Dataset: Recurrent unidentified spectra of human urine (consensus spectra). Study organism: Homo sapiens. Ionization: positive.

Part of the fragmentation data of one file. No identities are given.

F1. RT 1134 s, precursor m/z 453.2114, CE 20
56.964   2, 57.024   1, 125.835   2, 178.224   4, 276.160   2, 277.053   3, 277.107   4, 277.142   16, 277.162   5, 277.178   6, 294.324   2, 322.777   2, 325.153   6, 388.274   2, 392.871   2, 453.210   100

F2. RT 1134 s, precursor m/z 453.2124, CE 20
151.122   2, 160.166   2, 190.909   3, 277.141   6, 277.178   3, 295.986   2, 325.152   4, 353.244   3, 379.048   3, 413.778   2, 453.210   100

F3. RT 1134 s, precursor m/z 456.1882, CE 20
73.052   3, 82.103   3, 148.043   4, 177.884   4, 181.994   2, 230.145   4, 274.081   4, 280.161   5, 299.201   5, 305.963   4, 317.212   6, 322.085   4, 340.097   5, 374.794   4, 379.263   2, 415.959   3, 438.230   4, 456.188   100

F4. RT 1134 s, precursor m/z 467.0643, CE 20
178.225   4, 205.098   3, 263.036   3, 291.031   100, 291.121   6, 291.157   9, 309.042   22, 333.042   4, 361.061   2, 386.074   4, 387.082   19

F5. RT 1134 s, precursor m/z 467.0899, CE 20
148.186   4, 247.066   8, 265.075   43, 283.086   10, 291.032   44, 291.055   37, 291.122   12, 291.157   5, 307.087   18, 309.044   10, 309.065   100, 323.080   5, 327.077   8, 331.248   4, 335.082   6, 351.077   16, 361.132   4, 363.075   19, 379.072   5, 407.067   14, 423.096   7, 467.089   8

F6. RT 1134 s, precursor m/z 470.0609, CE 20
51.964   3, 59.018   5, 155.063   5, 184.232   6, 190.816   5, 268.913   5, 293.032   7, 294.030   100, 294.169   11, 312.041   29, 336.042   17, 349.095   12, 354.051   6, 367.106   31, 384.912   6, 390.223   5, 429.054   10, 447.064   36, 457.482   6, 460.681   4, 465.075   9, 467.938   5

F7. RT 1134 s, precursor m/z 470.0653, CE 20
71.966   2, 108.050   4, 123.082   4, 123.876   4, 154.087   2, 250.045   5, 293.032   5, 294.030   100, 294.172   5, 311.044   5, 312.041   32, 313.336   4, 336.042   12, 367.107   13, 447.065   14, 452.167   5, 467.679   5

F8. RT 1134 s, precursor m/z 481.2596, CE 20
69.086   1, 93.937   2, 99.027   1, 137.143   1, 184.169   2, 186.049   2, 192.207   2, 214.220   2, 238.256   1, 241.126   2, 250.121   1, 261.042   2, 282.905   2, 305.137   4, 305.172   2, 320.153   3, 356.243   5, 419.295   1, 481.260   100

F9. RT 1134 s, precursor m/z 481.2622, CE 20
178.227   7, 287.191   2, 288.814   2, 300.916   3, 305.136   4, 305.173   3, 305.212   2, 310.292   2, 318.034   1, 404.152   2, 423.353   2, 434.181   2, 463.234   2, 476.166   2, 481.263   100

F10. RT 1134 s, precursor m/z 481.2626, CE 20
63.069   2, 90.888   2, 205.758   3, 278.068   3, 300.156   3, 305.103   3, 305.137   10, 305.171   4, 305.189   3, 313.357   3, 335.241   2, 346.083   3, 351.026   3, 358.424   3, 370.149   3, 370.998   3, 397.661   3, 423.831   3, 468.850   3, 481.263   100

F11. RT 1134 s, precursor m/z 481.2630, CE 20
57.905   2, 72.887   2, 72.968   2, 75.894   2, 112.945   1, 140.835   3, 173.948   3, 178.215   3, 181.921   3, 209.147   3, 264.244   2, 268.182   3, 349.323   2, 417.810   2, 425.659   3, 440.435   3, 481.263   100

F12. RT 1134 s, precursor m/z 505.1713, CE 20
197.081   6, 198.084   3, 269.107   4, 287.118   14, 294.142   8, 329.106   2, 329.129   4, 385.118   5, 427.128   9, 445.139   100, 446.099   10, 463.150   13, 464.110   12, 470.946   2, 489.854   2

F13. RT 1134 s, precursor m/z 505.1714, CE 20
50.005   5, 51.964   3, 170.062   5, 179.233   4, 197.081   10, 235.991   4, 269.106   6, 281.877   5, 287.117   13, 288.077   10, 293.139   11, 294.142   15, 329.067   9, 329.104   6, 388.946   4, 421.858   5, 427.129   8, 445.139   100, 446.099   29, 463.149   13, 464.113   23, 473.221   6

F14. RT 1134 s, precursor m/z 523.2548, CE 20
50.972   2, 62.079   3, 123.133   3, 214.234   4, 214.245   5, 226.150   5, 276.821   4, 289.919   3, 311.201   8, 312.279   5, 329.212   57, 336.258   4, 344.792   5, 347.223   6, 364.441   5, 396.167   4, 400.302   5, 427.220   4, 435.751   4, 444.070   5, 454.940   4, 523.255   100

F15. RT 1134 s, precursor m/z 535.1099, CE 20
64.960   3, 168.037   3, 177.790   2, 186.954   5, 214.830   4, 218.261   4, 292.285   3, 325.119   4, 339.055   4, 341.069   11, 342.077   4, 359.079   100, 359.182   5, 360.088   26, 401.089   10, 429.378   4, 431.097   4, 450.716   4, 456.534   3, 489.103   9, 492.183   4, 535.111   12

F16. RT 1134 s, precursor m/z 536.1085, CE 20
52.920   2, 219.065   2, 232.809   2, 238.095   3, 299.061   6, 330.066   9, 342.070   5, 359.078   3, 360.077   100, 361.088   9, 368.713   2, 420.097   4, 432.098   4, 448.093   3, 460.091   4, 478.104   2, 490.106   3, 502.152   3, 536.110   8

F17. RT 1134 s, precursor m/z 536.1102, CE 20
207.798   2, 281.052   3, 299.062   7, 329.806   2, 330.067   9, 342.068   3, 359.078   4, 360.078   100, 361.088   9, 382.341   2, 382.472   2, 399.865   2, 402.090   3, 415.037   2, 420.098   5, 432.098   5, 460.093   3, 476.088   2, 478.105   2, 503.691   2, 536.109   6

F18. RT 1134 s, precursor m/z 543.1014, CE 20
287.116   2, 367.069   100, 367.115   10, 367.153   4, 445.138   14

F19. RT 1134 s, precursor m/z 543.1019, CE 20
162.113   4, 355.971   7, 367.069   100, 367.115   8, 445.138   7, 484.165   3

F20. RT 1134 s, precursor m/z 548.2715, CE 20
65.914   4, 79.936   7, 90.018   4, 129.066   46, 193.109   7, 220.096   17, 294.771   7, 295.128   8, 302.056   4, 314.157   7, 345.181   49, 355.136   7, 372.238   8, 397.266   7, 465.779   6, 481.582   8, 522.756   6, 543.105   7, 548.271   100

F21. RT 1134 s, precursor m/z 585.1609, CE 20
62.071   4, 113.039   5, 113.864   4, 131.961   4, 178.228   9, 199.872   4, 245.253   4, 264.236   4, 293.358   4, 313.812   5, 349.097   22, 352.339   5, 367.069   9, 367.107   100, 368.072   35, 385.118   12, 386.079   6, 423.873   4, 465.106   4, 486.537   5, 495.203   4, 525.128   38

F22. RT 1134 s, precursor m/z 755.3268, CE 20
94.883   3, 179.900   3, 249.110   5, 284.689   3, 340.145   3, 340.267   3, 341.151   3, 352.786   3, 411.224   3, 434.867   4, 440.031   3, 466.235   100, 517.183   9, 600.991   3, 617.026   3, 642.267   62, 695.512   3

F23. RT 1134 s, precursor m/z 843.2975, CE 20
83.079   6, 93.042   6, 133.848   7, 205.766   6, 223.191   6, 261.957   6, 269.107   6, 301.128   6, 308.678   7, 360.001   6, 393.003   6, 415.071   8, 445.138   100, 463.150   8, 520.087   6, 592.182   6, 600.622   8, 625.430   8, 627.164   6, 647.682   7, 767.446   6, 795.299   7

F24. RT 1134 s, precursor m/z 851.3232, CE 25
269.106   13, 287.117   32, 305.128   3, 329.128   5, 339.112   2, 357.122   2, 367.107   3, 385.117   6, 427.128   21, 445.139   100, 463.149   13, 481.248   3, 499.259   12

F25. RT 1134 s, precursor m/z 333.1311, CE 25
84.967   4, 144.992   4, 150.128   5, 153.018   7, 175.039   5, 179.034   6, 207.064   16, 223.904   9, 227.118   8, 241.098   4, 251.899   10, 255.112   15, 268.874   6, 269.872   7, 269.909   5, 271.130   4, 273.123   100, 273.744   4, 287.138   4, 309.900   8, 315.134   12, 333.129   87

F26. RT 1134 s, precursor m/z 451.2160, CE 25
178.227   1, 311.045   3, 393.210   2, 451.216   100

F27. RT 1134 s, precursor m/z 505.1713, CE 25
135.137   6, 197.081   17, 198.084   18, 269.106   24, 283.038   9, 287.117   68, 288.078   18, 293.138   7, 294.142   13, 301.073   7, 306.087   10, 318.051   10, 329.068   7, 374.114   8, 385.118   9, 389.261   6, 402.112   11, 427.129   23, 445.139   100, 446.099   27, 463.149   7, 464.110   9

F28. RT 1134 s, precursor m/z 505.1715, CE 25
197.081   12, 198.084   9, 269.107   27, 287.117   64, 288.078   15, 293.140   6, 294.142   10, 305.127   5, 306.088   7, 329.128   14, 339.112   7, 357.122   6, 367.106   6, 385.118   12, 402.110   6, 420.127   4, 427.128   24, 445.139   100, 445.174   5, 446.099   13, 463.150   13, 464.114   7

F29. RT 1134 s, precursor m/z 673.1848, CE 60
56.965   17, 171.033   11, 189.044   30, 210.020   8, 221.085   15, 223.064   43, 228.030   15, 239.023   10, 239.096   46, 241.075   100, 244.025   18, 256.025   9, 257.033   20, 258.041   11, 259.085   18, 283.085   21, 301.096   14, 326.103   10, 334.072   22, 349.095   15, 352.083   34, 367.106   10

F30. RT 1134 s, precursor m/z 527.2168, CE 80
56.965   56, 83.903   6, 92.986   6, 115.978   9, 117.070   7, 167.038   10, 179.038   11, 185.049   34, 197.049   57, 198.056   7, 203.059   11, 211.064   13, 213.079   7, 215.058   7, 221.085   34, 223.064   46, 239.096   60, 241.075   100, 247.156   6, 257.106   9, 259.085   13, 512.158   6

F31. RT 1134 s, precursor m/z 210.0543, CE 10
55.053   6, 84.959   5, 115.038   13, 125.986   13, 126.989   9, 143.996   16, 145.000   12, 145.992   4, 146.029   3, 167.036   10, 167.974   28, 168.958   5, 179.054   10, 185.985   11, 188.059   16, 189.031   9, 190.999   3, 191.106   4, 191.994   4, 201.049   25, 205.122   5, 210.054   100

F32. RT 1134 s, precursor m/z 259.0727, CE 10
132.077   60, 170.996   14, 195.959   66, 213.969   14, 217.903   37, 217.989   30, 218.001   14, 218.012   19, 218.911   17, 218.974   26, 219.010   31, 219.068   21, 228.073   38, 235.064   18, 235.871   92, 235.913   50, 236.023   46, 236.948   17, 237.080   32, 250.067   77, 254.033   23, 259.073   100

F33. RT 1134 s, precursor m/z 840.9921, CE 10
68.935   3, 97.895   5, 162.872   4, 258.119   5, 267.105   5, 277.188   3, 345.230   4, 407.935   5, 477.952   6, 558.572   5, 640.052   5, 669.611   5, 817.030   5, 840.993   100

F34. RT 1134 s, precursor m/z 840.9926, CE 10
55.071   3, 56.040   3, 77.984   3, 84.943   4, 116.086   3, 117.981   5, 146.808   3, 220.875   4, 287.048   6, 560.353   6, 645.001   6, 662.223   6, 780.451   4, 801.770   6, 807.312   6, 840.992   100

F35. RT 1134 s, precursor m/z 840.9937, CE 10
58.946   6, 115.995   5, 253.111   5, 274.809   6, 378.694   6, 472.821   7, 487.199   7, 489.912   5, 514.378   6, 601.325   5, 650.850   5, 785.364   7, 785.449   8, 840.994   100

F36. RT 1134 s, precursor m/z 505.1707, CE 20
178.226   16, 197.081   26, 198.085   15, 227.872   5, 269.107   7, 283.039   11, 287.117   15, 288.078   6, 293.139   17, 294.142   43, 301.050   6, 311.202   5, 323.273   5, 329.069   5, 340.755   5, 381.173   5, 418.104   5, 427.129   10, 445.139   100, 446.100   9, 463.150   16, 464.111   10

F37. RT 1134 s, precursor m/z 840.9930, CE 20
50.918   2, 101.024   4, 141.183   3, 191.912   4, 205.113   3, 212.025   4, 251.753   4, 298.310   3, 357.852   4, 411.268   4, 428.847   3, 490.286   4, 499.008   4, 588.086   4, 628.081   4, 840.992   100

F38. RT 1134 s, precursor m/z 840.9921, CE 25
78.050   4, 84.995   4, 115.016   4, 175.119   15, 185.165   7, 213.159   5, 285.885   4, 309.884   4, 365.055   4, 391.071   5, 453.411   4, 476.165   4, 476.850   5, 484.824   4, 542.786   4, 543.795   4, 593.213   4, 616.137   3, 627.854   3, 677.401   5, 754.755   5, 840.992   100

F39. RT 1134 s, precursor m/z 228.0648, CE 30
55.933   16, 56.964   16, 84.959   84, 91.955   21, 98.986   13, 102.970   28, 114.066   23, 114.971   46, 116.996   26, 119.975   83, 120.980   18, 135.007   48, 144.992   25, 163.002   100, 163.940   39, 163.965   18, 181.013   22, 181.951   59, 183.117   14, 183.982   13, 199.112   21, 224.023   14

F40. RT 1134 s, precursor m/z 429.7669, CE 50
57.033   6, 59.049   3, 72.080   3, 73.028   10, 85.028   4, 87.044   15, 89.059   100, 90.063   4, 99.044   3, 101.059   12, 133.086   24, 141.018   4, 145.085   6, 145.101   6, 163.075   6, 173.096   3, 191.106   19, 219.102   10, 285.069   72, 311.085   16, 358.087   5, 376.098   5

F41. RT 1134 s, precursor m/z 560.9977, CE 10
58.068   1, 67.043   1, 115.956   1, 185.165   9, 207.117   2, 213.160   13, 295.210   3, 359.734   2, 360.117   2, 456.269   4, 486.302   5, 513.289   3, 549.466   2, 560.997   100

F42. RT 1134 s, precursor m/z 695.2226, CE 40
98.930   3, 125.845   2, 128.125   3, 201.149   3, 223.064   10, 239.096   4, 241.074   16, 241.162   3, 265.077   4, 267.120   11, 275.059   17, 281.076   4, 283.085   100, 293.069   24, 301.096   43, 317.069   6, 338.111   4, 387.073   4, 435.433   3, 439.454   4, 456.141   3, 557.232   4

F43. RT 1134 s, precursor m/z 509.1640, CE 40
78.928   3, 85.993   3, 86.871   3, 98.993   3, 202.005   3, 203.002   9, 204.165   3, 219.064   4, 221.013   3, 318.110   5, 331.256   3, 333.133   100, 336.106   14, 351.131   15, 363.333   3, 365.808   3, 388.938   3, 437.033   4, 437.378   3

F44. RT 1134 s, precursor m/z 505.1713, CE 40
156.980   5, 174.990   17, 187.064   7, 189.080   11, 197.081   19, 198.084   15, 204.019   6, 205.075   7, 206.035   5, 243.127   13, 244.087   14, 251.096   8, 253.112   7, 269.106   71, 287.117   100, 288.078   12, 301.073   10, 305.127   5, 318.051   10, 339.112   11, 347.054   5, 402.113   5

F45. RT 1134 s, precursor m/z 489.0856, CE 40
178.227   4, 256.014   3, 262.035   2, 276.004   5, 289.055   3, 309.053   4, 313.133   3, 322.061   3, 324.076   10, 335.080   3, 349.096   27, 351.074   3, 352.083   18, 353.043   5, 367.106   100, 368.067   16, 370.093   5, 371.053   3, 375.098   3, 385.117   17, 386.078   4, 390.122   13

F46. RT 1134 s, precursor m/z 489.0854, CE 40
114.864   4, 132.146   4, 189.043   5, 235.292   5, 259.243   4, 295.099   6, 309.053   6, 313.132   5, 324.078   9, 333.065   4, 334.073   14, 335.079   7, 349.027   5, 349.096   100, 352.083   23, 353.043   5, 366.326   4, 367.106   88, 368.066   23, 370.091   4, 383.101   5, 385.117   10

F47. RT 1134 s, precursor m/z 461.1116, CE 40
95.086   4, 156.995   4, 172.990   3, 175.006   3, 185.026   5, 193.068   9, 203.037   18, 221.048   100, 226.053   10, 235.063   3, 241.089   12, 244.063   8, 257.047   9, 257.070   5, 259.099   15, 267.068   16, 275.081   5, 283.100   14, 285.079   40, 303.090   8, 311.095   3, 326.105   4

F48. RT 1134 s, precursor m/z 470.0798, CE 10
294.030   3, 429.053   28, 447.063   100, 465.074   16

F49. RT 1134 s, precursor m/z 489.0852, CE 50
56.965   9, 171.033   16, 189.044   32, 201.044   7, 226.014   7, 228.030   7, 239.023   15, 241.037   7, 244.025   25, 257.034   18, 257.994   10, 258.042   8, 276.004   15, 295.122   9, 308.094   12, 326.103   15, 334.072   55, 335.080   9, 349.096   100, 352.083   80, 353.044   7, 367.106   78

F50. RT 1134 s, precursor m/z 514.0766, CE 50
149.057   39, 157.964   45, 165.053   32, 166.006   34, 179.013   43, 189.089   32, 192.021   30, 203.105   37, 206.001   27, 207.100   100, 208.016   51, 225.019   34, 248.048   64, 250.063   31, 266.058   28, 276.043   66, 277.051   54, 279.030   36, 294.053   35, 295.061   36, 320.033   66, 321.040   33

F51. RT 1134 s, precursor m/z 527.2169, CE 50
178.227   8, 213.080   3, 221.085   13, 223.064   45, 239.096   39, 241.075   98, 257.106   12, 259.085   13, 263.037   5, 264.091   4, 265.075   5, 283.086   100, 301.096   37

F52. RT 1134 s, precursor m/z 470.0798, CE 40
171.033   2, 189.044   5, 220.029   3, 239.022   3, 244.025   4, 257.033   4, 334.073   15, 335.081   6, 349.096   100, 352.083   30, 365.091   3, 367.107   85, 370.094   2, 385.117   6

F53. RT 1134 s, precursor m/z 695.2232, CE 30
158.935   3, 158.975   5, 182.190   4, 213.058   3, 265.307   4, 267.120   32, 270.978   3, 272.083   3, 275.059   13, 283.085   100, 293.070   14, 301.096   42, 308.369   4, 317.069   6, 353.011   3, 394.952   4, 414.005   4, 443.849   4, 489.436   4, 545.333   3, 556.627   4, 589.374   3

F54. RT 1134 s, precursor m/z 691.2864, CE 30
53.941   6, 154.862   5, 168.847   6, 175.979   6, 255.177   5, 269.106   49, 273.828   5, 285.078   10, 285.100   9, 287.117   100, 305.128   7, 329.128   8, 339.112   9, 357.123   8, 367.107   14, 385.117   9, 427.128   18, 445.138   93, 463.148   10, 516.881   6, 533.691   5, 610.164   5

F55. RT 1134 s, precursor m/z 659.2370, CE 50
56.964   55, 115.006   21, 116.985   5, 133.016   7, 157.017   8, 215.074   25, 217.089   35, 221.048   4, 233.084   70, 235.100   100, 236.104   6, 239.059   18, 251.095   11, 253.111   20, 257.069   7, 261.079   20, 275.095   16, 279.090   59, 280.094   5, 297.100   21, 303.090   18, 321.100   5

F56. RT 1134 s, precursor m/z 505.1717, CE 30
174.990   4, 178.228   6, 197.081   10, 198.085   6, 244.087   5, 269.107   49, 275.076   3, 287.117   100, 288.077   15, 294.143   4, 305.128   9, 306.090   3, 318.052   4, 329.129   6, 339.111   10, 357.122   5, 367.108   6, 385.117   7, 402.110   4, 418.104   3, 427.129   15, 445.139   28

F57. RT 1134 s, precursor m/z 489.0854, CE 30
59.956   4, 97.949   4, 209.096   5, 225.104   5, 295.099   12, 313.013   11, 313.108   12, 313.133   9, 324.077   10, 349.027   7, 349.096   62, 350.915   4, 365.092   8, 367.036   6, 367.107   100, 368.066   26, 385.117   9, 386.077   11, 429.052   6, 431.981   4, 447.064   12, 480.586   4

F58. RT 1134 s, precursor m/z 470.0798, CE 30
178.226   5, 334.071   2, 349.095   63, 351.075   2, 352.082   4, 365.091   6, 367.106   100, 385.117   10, 390.122   3, 429.052   6, 447.062   8

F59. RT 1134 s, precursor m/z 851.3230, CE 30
251.096   3, 269.106   44, 287.117   100, 305.127   9, 310.133   3, 311.117   3, 323.117   3, 329.128   9, 339.112   8, 357.122   7, 367.107   7, 381.123   3, 385.117   9, 427.128   30, 445.138   76, 463.149   8, 481.248   3, 499.259   6

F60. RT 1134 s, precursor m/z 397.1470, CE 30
159.115   5, 177.124   5, 205.121   2, 221.081   2, 221.114   100, 222.117   6, 235.099   2, 255.068   2, 266.038   4, 273.079   4, 279.090   3, 295.100   3, 297.100   4, 313.110   7, 331.121   2, 357.100   2, 397.148   3
